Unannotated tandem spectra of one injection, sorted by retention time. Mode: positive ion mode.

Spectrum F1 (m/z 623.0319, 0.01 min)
540.0060[100.0]
623.0312[83.8]
558.0168[35.2]
477.9896[34.5]
475.9944[24.9]
393.9701[24.1]
455.9875[16.8]
413.9763[15.0]
415.9734[13.8]
541.0066[13.8]
331.9527[11.4]
351.9594[8.6]
289.9425[7.5]
478.9850[6.5]
457.9841[6.2]
395.9692[5.1]
290.9271[5.1]
269.9355[5.0]
329.9608[4.7]
559.0216[4.5]
353.9529[4.5]
125.9899[4.3]
349.9615[4.1]
333.9449[3.7]
373.9652[3.5]
539.8658[3.3]

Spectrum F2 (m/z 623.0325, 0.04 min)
540.0063[100.0]
623.0312[86.2]
477.9880[43.6]
558.0179[37.0]
393.9708[27.5]
475.9933[25.0]
455.9863[22.5]
415.9709[16.1]
413.9785[13.9]
541.0084[13.8]
331.9533[12.3]
351.9602[9.3]
289.9429[7.7]
457.9784[7.1]
353.9523[5.9]
478.9775[5.2]
287.9478[5.1]
125.9927[5.0]
291.9420[4.6]
373.9646[4.5]
333.9450[4.4]
290.9256[4.3]
269.9348[4.2]
311.9470[4.0]
391.9740[4.0]
329.9561[4.0]
204.9735[3.8]
309.9511[3.6]

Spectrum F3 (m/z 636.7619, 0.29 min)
636.7668[100.0]
218.0972[29.0]
196.1159[22.2]
211.0505[19.0]
362.9688[14.8]
361.9604[11.6]
234.0647[10.7]
358.9570[9.9]
486.8704[9.2]
314.9630[9.0]
214.0192[7.5]
317.9456[7.4]
189.0625[6.3]
258.1142[6.0]
280.0949[5.7]
235.0549[5.4]
382.9450[5.1]
338.9509[4.9]
363.9801[4.7]
212.0535[4.6]
315.9470[4.5]
340.9357[4.2]
209.9823[3.8]
229.0628[3.8]
178.1049[3.6]
365.1037[3.5]
142.0229[3.4]
339.9578[3.4]

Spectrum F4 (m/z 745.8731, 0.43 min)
360.9668[100.0]
132.1012[88.2]
233.0566[16.8]
361.9670[11.2]
133.1040[4.2]
614.7786[3.8]
234.0626[3.2]
487.8651[2.5]
314.9644[2.1]

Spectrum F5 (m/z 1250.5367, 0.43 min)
636.7587[100.0]
360.9660[15.3]
637.7631[13.9]
614.7794[7.2]
361.9670[4.1]
632.7929[3.5]
615.7818[2.3]
487.8730[2.2]

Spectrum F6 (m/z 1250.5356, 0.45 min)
636.7591[100.0]
360.9671[17.4]
637.7621[14.1]
614.7780[6.8]
361.9725[5.1]
632.7909[3.6]
487.8701[3.0]
615.7804[2.4]

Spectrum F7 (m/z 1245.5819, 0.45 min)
360.9663[100.0]
636.7593[56.1]
614.7782[52.1]
632.7886[23.5]
487.8716[19.2]
631.8053[15.0]
361.9697[12.4]
615.7820[7.8]
633.7960[4.0]
488.8730[2.6]
637.7666[2.1]

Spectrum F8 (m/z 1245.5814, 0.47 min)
360.9667[100.0]
636.7599[48.6]
614.7778[47.3]
632.7889[20.9]
487.8719[18.4]
361.9677[12.8]
631.8024[11.7]
615.7839[7.5]
633.7917[3.6]

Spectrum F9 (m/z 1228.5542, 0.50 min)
360.9660[100.0]
361.9696[13.7]
614.7769[10.3]
487.8713[7.8]
233.0565[3.2]
632.7897[3.2]

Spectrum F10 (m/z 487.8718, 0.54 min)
235.0676[100.0]
233.0542[22.1]
236.0690[17.3]
360.9627[10.5]
239.1468[6.6]
196.1204[6.0]
136.0625[5.2]

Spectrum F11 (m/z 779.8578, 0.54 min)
166.0875[100.0]
360.9664[78.9]
120.0803[76.9]
233.0565[20.9]
361.9678[11.5]
157.0823[10.5]
167.0893[8.7]
121.0849[7.6]
149.0588[5.7]
131.0492[2.4]
234.0633[2.2]

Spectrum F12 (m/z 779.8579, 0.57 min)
166.0867[100.0]
120.0801[80.0]
360.9680[50.7]
121.0856[10.3]
157.0834[9.8]
361.9660[9.5]
167.0915[9.3]
166.0511[7.2]
233.0504[6.9]
149.0600[5.7]
131.0492[4.5]
234.0578[2.3]
103.0501[2.3]
121.0686[2.2]
636.7570[2.2]

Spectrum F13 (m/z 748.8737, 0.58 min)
360.9669[100.0]
233.0552[16.4]
361.9702[12.1]
234.0589[2.7]

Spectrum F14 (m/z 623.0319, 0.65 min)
623.0317[100.0]
540.0050[95.0]
477.9914[41.9]
558.0182[36.0]
475.9912[24.9]
393.9702[23.4]
455.9850[19.6]
413.9776[19.1]
541.0109[16.6]
415.9759[16.4]
331.9500[13.0]
290.9263[9.4]
289.9443[9.3]
235.0673[7.7]
351.9616[6.8]
125.9918[6.7]
373.9642[6.6]
287.9450[6.3]
478.9761[5.9]
353.9564[5.1]
477.0010[5.0]
457.9866[5.0]
248.9794[4.6]
371.9726[4.4]
333.9514[4.4]
269.9362[4.3]
354.9315[4.2]
309.9508[4.2]

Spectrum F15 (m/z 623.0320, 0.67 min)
540.0061[100.0]
623.0322[85.1]
477.9896[42.4]
558.0205[30.9]
475.9914[20.3]
393.9680[19.2]
455.9864[19.1]
415.9695[16.2]
413.9759[14.8]
541.0125[13.0]
331.9537[11.7]
351.9629[10.8]
235.0746[9.2]
457.9798[6.9]
395.9683[6.6]
289.9459[6.5]
353.9537[6.4]
309.9495[5.5]
291.9405[5.2]
269.9372[4.6]
354.9407[4.6]
391.9754[4.2]
311.9387[4.1]
287.9437[3.8]
478.9847[3.7]
414.9715[3.6]
559.0141[3.5]
329.9530[3.3]

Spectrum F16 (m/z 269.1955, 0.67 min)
137.0440[100.0]
138.0463[16.8]
136.0625[16.0]
204.1201[16.0]
208.1172[15.7]
110.0352[9.9]
116.0735[8.9]
125.0718[8.2]
137.0164[7.9]
183.1535[7.5]
236.1145[7.3]
178.0969[6.8]
136.0917[6.7]
190.1102[6.7]
136.0434[6.3]
222.1337[5.9]
114.0687[5.7]
107.0477[5.6]
212.1492[5.4]
153.0883[5.2]
119.0404[5.1]

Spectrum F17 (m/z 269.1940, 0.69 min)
137.0460[100.0]
138.0493[19.8]
208.1118[10.1]
190.1065[9.7]
117.0978[9.0]
116.0706[8.7]
136.0533[8.6]
135.1036[8.5]
204.1289[8.1]
222.1288[7.5]
138.0130[6.3]
135.0552[6.2]
250.1270[6.0]
115.0353[5.9]
114.0713[5.5]
96.0286[5.2]
211.1474[5.2]
154.0606[5.0]
130.0879[5.0]
224.1373[4.8]
154.0099[4.8]
266.1387[4.7]
137.0764[4.6]
131.0706[4.5]
178.0523[4.5]
180.0685[4.5]
110.0495[4.4]
175.9686[4.4]

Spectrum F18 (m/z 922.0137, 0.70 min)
922.0193[100.0]
360.9631[12.4]
742.8308[6.2]
644.7424[6.0]
196.1159[5.4]
789.9885[4.2]
534.8440[3.7]
336.9473[3.4]
309.1729[3.3]
309.1277[2.8]
644.6581[2.8]
636.7287[2.6]
637.7585[2.4]
677.9058[2.4]
366.1317[2.3]
112.0500[2.2]
652.7296[2.1]
336.9165[2.1]
234.0656[1.9]
482.8083[1.9]
354.9629[1.9]
136.0331[1.9]
468.8613[1.8]
678.9558[1.8]
474.7710[1.8]
178.0832[1.8]

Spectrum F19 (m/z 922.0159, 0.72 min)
922.0123[100.0]
360.9674[14.8]
742.8284[6.4]
233.0620[5.3]
644.7411[4.7]
534.8427[4.2]
196.1198[4.0]
644.7811[3.8]
360.9077[3.6]
354.9509[3.6]
636.7658[3.0]
361.9660[3.0]
644.6776[2.9]
789.9673[2.9]
336.9447[2.4]
646.7543[2.4]
645.7449[2.3]
310.1367[2.2]
614.9382[2.2]
314.9575[2.1]
608.7407[2.1]
552.9012[2.1]
770.8617[2.0]
743.7967[1.9]
242.0808[1.9]
614.9005[1.9]
235.0378[1.9]
337.9555[1.8]

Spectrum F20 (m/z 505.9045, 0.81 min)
235.0712[100.0]
236.0739[13.2]
193.0597[10.1]
194.0630[2.6]

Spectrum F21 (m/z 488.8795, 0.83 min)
235.0706[100.0]
236.0724[10.9]
193.0600[10.6]
196.1120[2.9]
194.0435[2.4]
233.0515[2.0]

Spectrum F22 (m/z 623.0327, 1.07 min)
540.0067[100.0]
623.0312[95.4]
477.9889[38.8]
558.0189[30.5]
393.9709[28.8]
475.9927[24.6]
455.9868[18.8]
415.9718[15.5]
413.9738[14.5]
541.0089[13.3]
331.9531[12.5]
351.9592[7.9]
457.9799[7.8]
289.9418[7.2]
478.9912[5.5]
353.9552[5.4]
269.9362[5.0]
287.9503[4.6]
274.9302[4.5]
291.9442[4.4]
373.9611[4.3]
352.9429[4.3]
290.9273[4.2]
329.9602[4.1]
125.9917[4.0]
354.9456[3.9]
395.9659[3.8]
559.0149[3.6]

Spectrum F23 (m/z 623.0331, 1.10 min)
540.0062[100.0]
623.0315[82.5]
558.0170[35.1]
477.9872[35.0]
393.9706[21.0]
455.9892[20.1]
475.9926[18.6]
415.9708[15.3]
413.9769[14.0]
541.0073[12.0]
331.9527[11.3]
351.9583[7.7]
289.9438[7.0]
457.9827[6.4]
287.9470[6.0]
125.9902[4.9]
353.9546[4.9]
333.9475[4.8]
411.9814[4.5]
329.9543[4.5]
290.9255[4.3]
373.9634[4.0]
478.9866[4.0]
559.0237[3.8]
291.9374[3.7]
269.9332[3.6]
311.9507[3.6]
309.9494[3.4]

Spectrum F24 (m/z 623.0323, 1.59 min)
540.0073[100.0]
623.0329[93.0]
477.9887[41.1]
558.0189[36.3]
475.9924[26.4]
393.9676[25.0]
455.9873[20.4]
413.9753[16.0]
331.9524[15.4]
415.9753[14.9]
541.0048[11.7]
351.9601[10.7]
289.9460[8.7]
559.0167[6.6]
353.9543[6.5]
457.9825[6.2]
373.9616[6.2]
287.9502[5.6]
329.9558[5.5]
333.9496[5.0]
125.9913[4.8]
395.9615[4.5]
478.9888[4.4]
290.9243[4.3]
204.9733[4.2]
269.9366[3.7]
291.9348[3.7]
371.9641[3.6]

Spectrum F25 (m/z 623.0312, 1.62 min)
540.0057[100.0]
623.0318[96.6]
477.9877[42.5]
558.0187[38.5]
475.9912[27.8]
393.9696[26.6]
455.9890[24.7]
413.9745[16.0]
415.9709[14.8]
331.9531[13.1]
541.0076[10.1]
351.9604[9.9]
289.9404[9.6]
457.9826[8.0]
478.9842[5.6]
373.9670[5.2]
287.9461[4.9]
291.9394[4.9]
269.9350[4.8]
559.0193[4.5]
349.9599[4.3]
333.9501[4.3]
353.9578[4.3]
290.9296[4.0]
125.9909[3.8]
329.9590[3.7]
391.9698[3.6]
247.9334[3.6]

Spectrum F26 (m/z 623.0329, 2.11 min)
540.0054[100.0]
623.0327[86.1]
477.9895[39.7]
558.0156[31.0]
475.9913[24.3]
393.9679[21.6]
455.9884[19.0]
413.9775[15.1]
415.9706[14.8]
541.0103[12.9]
331.9534[12.2]
351.9588[8.8]
289.9443[5.5]
353.9513[5.2]
395.9668[5.1]
291.9408[5.1]
478.9825[5.0]
333.9476[4.9]
457.9803[4.8]
373.9619[4.5]
559.0251[4.5]
352.9443[4.3]
125.9921[4.2]
290.9267[4.1]
287.9496[3.8]
269.9375[3.8]
247.9329[3.7]
391.9756[3.6]

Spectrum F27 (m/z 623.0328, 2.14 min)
540.0049[100.0]
623.0309[94.6]
477.9884[43.7]
558.0153[32.7]
475.9930[23.8]
455.9879[23.5]
393.9690[22.6]
415.9724[14.2]
331.9533[14.2]
413.9745[13.6]
351.9610[13.5]
541.0114[12.7]
289.9435[7.8]
478.9962[7.1]
457.9849[6.4]
204.9735[5.9]
287.9490[5.5]
269.9385[4.8]
395.9693[4.7]
559.0251[4.7]
353.9551[4.6]
290.9233[4.4]
373.9654[4.0]
391.9731[3.8]
245.9358[3.7]
291.9387[3.6]
329.9567[3.3]
333.9482[3.3]

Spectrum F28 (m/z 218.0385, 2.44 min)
218.0391[100.0]
191.0208[52.7]
192.0263[10.0]
193.0222[6.9]
147.0558[6.6]
146.0602[5.0]
174.0644[5.0]
111.0084[4.6]
159.0513[4.6]
159.0816[4.6]
97.1024[4.4]
144.0565[4.3]
143.1102[3.8]
111.0738[3.6]
163.0207[3.6]
170.1276[3.6]
126.1023[3.5]
198.1129[3.5]
140.0586[3.4]
127.0366[3.3]
120.0708[3.2]

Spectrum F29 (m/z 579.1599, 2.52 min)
301.0680[100.0]
302.0718[26.4]
226.0232[10.9]
303.0670[7.6]
146.0681[7.1]
184.0750[6.1]
319.0852[5.8]
208.1104[5.7]
240.0850[4.5]
192.0578[4.3]
342.1027[4.1]
544.3198[3.9]
362.1889[3.7]
297.0616[3.6]
302.2076[3.6]
305.1833[3.6]
188.0459[3.6]
485.0419[3.6]
178.1073[3.5]
226.0779[3.5]

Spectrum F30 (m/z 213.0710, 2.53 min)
185.0702[100.0]
167.0611[27.3]
186.0725[15.1]
140.0492[14.6]
151.0827[10.8]
211.1335[10.1]
187.0994[7.9]
155.0764[7.2]
111.0432[6.9]
159.0701[6.6]
170.0830[6.5]
148.0712[5.5]

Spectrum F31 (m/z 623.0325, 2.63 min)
540.0062[100.0]
623.0341[97.4]
477.9900[36.6]
558.0187[31.1]
475.9899[19.7]
393.9686[19.4]
455.9854[18.4]
413.9738[16.7]
331.9537[12.6]
415.9668[10.7]
541.0084[9.6]
351.9586[8.5]
289.9410[7.4]
457.9771[6.3]
329.9587[4.9]
349.9605[4.6]
290.9283[4.5]
395.9627[4.3]
311.9467[4.3]
353.9548[3.9]
291.9422[3.9]
287.9466[3.9]
478.9814[3.6]
373.9605[3.3]
559.0199[3.1]

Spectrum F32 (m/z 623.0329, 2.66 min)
540.0054[100.0]
623.0319[96.0]
477.9897[44.8]
558.0164[36.9]
393.9704[24.5]
475.9962[24.3]
455.9848[22.8]
415.9723[17.3]
413.9744[17.2]
541.0130[13.5]
331.9552[11.1]
351.9588[11.0]
457.9771[6.6]
478.9833[5.5]
291.9406[5.1]
125.9922[5.0]
559.0109[4.9]
287.9471[4.9]
290.9230[4.8]
395.9630[4.7]
289.9416[4.4]
309.9515[4.3]
373.9653[4.3]
352.9434[4.0]
329.9546[4.0]
269.9393[3.9]
349.9646[3.8]
333.9453[3.8]

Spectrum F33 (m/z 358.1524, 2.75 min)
164.1076[100.0]
182.1167[88.4]
165.1083[15.5]
136.1109[11.2]
163.0775[9.6]
183.1212[8.9]
141.0128[6.8]
136.0813[6.8]
356.1646[6.6]
296.1423[5.8]
162.0580[5.6]
326.1529[5.0]
134.0982[4.6]
110.0585[4.1]
197.1165[4.1]
147.0750[4.1]
132.0838[3.7]
178.1070[3.6]
128.0552[3.5]
146.0934[3.5]
195.0792[3.3]
109.0030[3.3]
227.1048[3.1]
172.0815[3.1]
188.0688[3.1]
150.0800[3.0]
122.0886[2.9]
131.0351[2.9]

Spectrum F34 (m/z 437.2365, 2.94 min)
437.2364[100.0]
184.0785[9.7]
208.1208[7.1]
172.0647[5.9]
188.0747[5.8]
244.0929[5.8]
164.0761[5.5]
183.0512[5.5]
312.2308[5.4]
161.0892[5.1]
252.1545[5.0]
296.1020[4.9]
158.0509[4.8]
179.0769[4.8]
188.0450[4.8]
280.1223[4.8]
119.0840[4.7]
153.0746[4.6]
380.1879[4.5]
313.0834[4.4]
346.9692[4.3]

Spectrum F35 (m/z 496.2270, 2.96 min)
196.1166[100.0]
283.1066[88.5]
255.1125[80.8]
241.0965[45.6]
178.1058[31.1]
256.0967[26.0]
284.0966[17.2]
164.0692[13.4]
266.0786[13.0]
478.2203[12.2]
197.1229[12.0]
226.0705[11.8]
268.0836[8.6]
227.1200[7.4]
242.0978[7.2]
184.0672[6.5]
229.1017[5.7]
257.1025[5.5]
269.0880[5.5]
284.0526[5.2]
198.1244[5.1]
179.1129[4.8]
460.2234[4.5]
164.1040[4.4]
242.0655[4.3]
347.1183[4.2]
479.1870[4.0]
255.0267[4.0]

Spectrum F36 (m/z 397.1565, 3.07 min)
397.1593[100.0]
335.1294[9.6]
152.0723[8.3]
136.0754[5.9]
361.1664[5.7]
184.0804[5.6]
175.0863[5.3]
180.0632[5.1]
138.0694[4.7]
154.0964[4.6]
239.1013[4.5]
159.0965[4.4]
173.0589[4.3]
105.0359[4.0]
240.1031[3.7]
315.1035[3.7]
220.1027[3.4]
247.1446[3.4]
263.0727[3.4]
201.0629[3.3]
218.0885[3.0]
147.0780[2.8]
299.0904[2.8]
251.0057[2.8]
126.0505[2.7]
139.0735[2.7]
285.1043[2.7]
107.0709[2.7]

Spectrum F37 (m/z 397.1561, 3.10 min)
397.1612[100.0]
361.1770[10.7]
147.0929[8.0]
95.0471[6.1]
184.0711[6.1]
189.0948[5.7]
173.1099[5.4]
186.0740[5.1]
233.0789[4.7]
335.1057[4.7]
157.0905[4.4]
154.0332[4.3]
219.0965[4.3]
155.0943[4.0]
269.1067[3.9]
352.1091[3.9]
134.0587[3.8]
152.0613[3.8]
174.1078[3.8]
209.0930[3.8]
201.0910[3.8]
153.0462[3.7]
169.0244[3.7]
223.0846[3.7]
158.1084[3.5]
166.0433[3.5]
183.0749[3.5]
325.2238[3.5]

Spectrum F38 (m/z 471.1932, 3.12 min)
471.1948[100.0]
435.2139[9.6]
184.0680[4.2]
436.2259[2.5]
259.1091[2.1]
232.0926[1.9]
231.0898[1.9]
215.1061[1.9]
222.0635[1.9]
171.1154[1.7]
196.1247[1.7]
255.0972[1.5]
244.1306[1.4]
361.1824[1.4]
382.1559[1.4]
226.1089[1.4]
437.2217[1.4]
130.0457[1.3]
273.1188[1.3]
307.0907[1.3]
185.0867[1.3]
268.1720[1.3]
183.0882[1.2]
233.1199[1.2]
241.1690[1.2]
218.0913[1.2]
329.1775[1.1]
417.2379[1.1]

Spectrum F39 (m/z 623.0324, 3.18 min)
540.0060[100.0]
623.0333[96.8]
477.9868[38.6]
558.0181[29.1]
393.9676[24.9]
475.9941[20.9]
455.9882[18.5]
413.9764[14.9]
331.9507[14.3]
415.9724[14.3]
541.0085[13.2]
351.9567[8.3]
457.9790[7.3]
289.9432[6.2]
478.9899[4.8]
291.9326[4.8]
287.9476[4.4]
559.0129[4.4]
395.9667[4.3]
352.9384[4.3]
290.9343[4.3]
353.9491[4.2]
349.9651[4.2]
394.9696[4.2]
416.9538[3.9]
373.9628[3.7]
245.9369[3.6]
329.9550[3.6]

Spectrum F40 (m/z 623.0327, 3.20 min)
540.0049[100.0]
623.0308[85.2]
477.9884[38.3]
558.0173[35.4]
393.9706[22.8]
475.9948[21.3]
455.9875[20.3]
413.9784[17.1]
415.9729[13.8]
541.0104[13.0]
331.9547[12.7]
351.9589[9.5]
373.9648[6.7]
478.9872[6.5]
289.9427[6.2]
457.9837[5.9]
395.9644[5.8]
287.9473[5.6]
269.9355[5.5]
391.9776[5.3]
309.9476[5.3]
125.9907[4.7]
311.9488[4.6]
559.0246[4.6]
411.9800[4.1]
353.9566[4.1]
329.9595[4.1]
333.9466[3.8]

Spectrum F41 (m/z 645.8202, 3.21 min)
374.9795[100.0]
247.0711[45.5]
375.9833[14.7]
248.0716[6.5]
206.0630[3.6]
374.8725[3.0]
332.9742[2.5]
375.9238[2.4]
342.9537[2.2]
246.9979[2.2]
468.8509[2.0]

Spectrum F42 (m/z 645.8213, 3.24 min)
374.9820[100.0]
247.0704[31.5]
375.9871[15.3]
248.0763[6.0]
206.0723[4.0]
332.9688[3.2]
247.0176[2.9]

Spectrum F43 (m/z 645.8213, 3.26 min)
374.9814[100.0]
247.0700[37.2]
375.9803[15.2]
206.0680[6.2]
248.0664[3.9]
187.0499[2.8]
342.9511[2.1]

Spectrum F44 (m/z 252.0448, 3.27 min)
231.0089[100.0]
227.0339[89.7]
249.0204[18.6]
229.0240[18.5]
232.0114[15.8]
194.9875[10.7]
228.0303[9.0]
232.9964[8.3]
209.0232[6.2]
191.0137[5.6]
214.9961[4.8]
192.0002[4.4]
212.9896[4.2]
190.0878[3.5]
228.0011[3.5]
250.1535[3.2]
230.0356[3.0]
177.1367[2.7]
213.9969[2.6]
191.1037[2.6]
107.0555[2.6]
190.9920[2.6]
222.1580[2.5]
248.9558[2.5]
152.0336[2.5]
250.0309[2.5]
241.7951[2.3]
109.0699[2.3]

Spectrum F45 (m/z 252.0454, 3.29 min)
231.0082[100.0]
227.0346[92.0]
232.0115[24.8]
212.9954[19.8]
249.0246[19.4]
194.9865[18.4]
228.0370[14.2]
229.0149[13.6]
209.0267[9.9]
248.9938[9.4]
210.0300[8.3]
191.0109[7.5]
140.0812[6.6]
243.0090[5.8]
194.0870[5.5]
129.0465[5.0]
232.9956[4.9]
126.0665[4.8]
250.0221[4.6]
230.0314[4.4]
181.0504[4.3]
245.0460[4.2]
195.9878[4.0]
165.1293[3.8]
180.0368[3.8]
241.0643[3.7]
137.0619[3.3]
232.2688[3.3]

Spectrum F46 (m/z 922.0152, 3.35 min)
922.0149[100.0]
789.9919[4.0]
400.0459[1.6]
622.0317[1.5]
664.9075[1.3]
570.1138[1.3]
677.9865[1.3]
268.0742[1.2]
483.1101[1.2]
688.0301[1.2]
564.1923[1.1]
677.9530[1.1]
790.9725[1.1]
275.0808[1.1]
542.5366[1.1]
566.2128[1.1]
236.8556[1.1]
459.4131[1.0]
159.0629[1.0]
301.1215[0.9]
501.0503[0.9]
737.2504[0.9]
763.7389[0.9]
565.9388[0.9]
675.2257[0.9]
279.1365[0.9]
658.0790[0.9]
669.9014[0.9]

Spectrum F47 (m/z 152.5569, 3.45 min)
146.9969[100.0]
139.0073[54.4]
109.1035[49.6]
97.0134[45.2]
131.0231[36.4]
110.9753[31.6]
135.0129[30.9]
105.0737[30.2]
109.0626[27.9]
132.0631[27.9]
128.9860[26.5]
105.0599[25.7]
131.9631[25.4]
149.0691[24.6]

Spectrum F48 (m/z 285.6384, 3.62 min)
241.1296[100.0]
258.1543[63.8]
120.0788[50.8]
223.1220[46.5]
203.1142[21.6]
240.1446[19.8]
181.0885[18.0]
199.1038[17.7]
180.0997[17.7]
157.1138[15.5]
197.0937[15.2]
271.1732[14.2]
153.0873[13.3]
138.0614[12.7]
184.0693[12.6]
112.0893[12.2]
129.1037[12.2]
249.1151[11.9]
231.1057[11.4]
242.1300[11.3]
240.0988[10.2]
156.0730[10.1]
167.0278[10.1]
181.1152[9.9]
195.1388[9.7]
268.1259[9.5]
191.1099[9.4]
178.0969[9.1]

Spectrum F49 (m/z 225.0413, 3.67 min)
225.0434[100.0]
207.0336[8.0]
209.0135[6.8]
190.9968[5.0]
210.0139[3.2]
192.9803[2.7]
214.9888[2.2]
146.0181[2.1]
138.0569[2.1]
196.9763[2.0]
191.9938[1.8]
122.0477[1.7]
208.0396[1.7]
149.0272[1.6]
123.0796[1.6]
111.0465[1.6]
191.1262[1.6]
165.1418[1.5]
194.1287[1.5]
214.0666[1.5]
139.1212[1.5]
203.0566[1.5]
169.0424[1.5]
208.0121[1.4]
184.9728[1.4]
108.0685[1.4]
109.0644[1.3]
120.0098[1.3]

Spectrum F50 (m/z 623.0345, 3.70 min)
540.0042[100.0]
623.0314[99.1]
477.9893[41.5]
558.0167[36.4]
475.9941[25.5]
393.9719[25.1]
413.9759[19.2]
455.9873[19.0]
331.9508[12.7]
541.0061[12.2]
415.9703[11.5]
351.9623[8.8]
291.9394[7.0]
289.9429[7.0]
457.9843[6.4]
478.9886[5.4]
329.9627[5.2]
353.9478[4.8]
333.9499[4.6]
395.9691[4.4]
290.9146[4.3]
373.9567[4.3]
309.9493[4.2]
391.9715[3.9]
269.9389[3.8]
274.9288[3.6]

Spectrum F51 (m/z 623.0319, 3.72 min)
540.0050[100.0]
623.0325[94.8]
477.9894[43.6]
558.0167[37.8]
393.9714[21.8]
455.9867[19.7]
475.9906[19.7]
541.0082[14.5]
415.9709[14.2]
413.9752[13.9]
331.9523[13.4]
351.9576[8.3]
457.9836[6.8]
289.9409[6.8]
373.9673[5.4]
287.9500[5.3]
353.9559[5.1]
395.9638[5.0]
559.0193[4.7]
291.9400[4.5]
349.9668[4.4]
333.9458[4.3]
311.9442[4.3]
478.9854[4.0]
269.9399[3.7]
290.9315[3.7]
125.9902[3.5]
411.9818[3.5]

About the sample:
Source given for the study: animalia
MS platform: maXis
Preparation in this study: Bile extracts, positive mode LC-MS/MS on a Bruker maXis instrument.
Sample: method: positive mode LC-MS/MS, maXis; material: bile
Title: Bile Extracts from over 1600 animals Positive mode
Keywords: Bile Acids, Animals, Bile Salts
MassIVE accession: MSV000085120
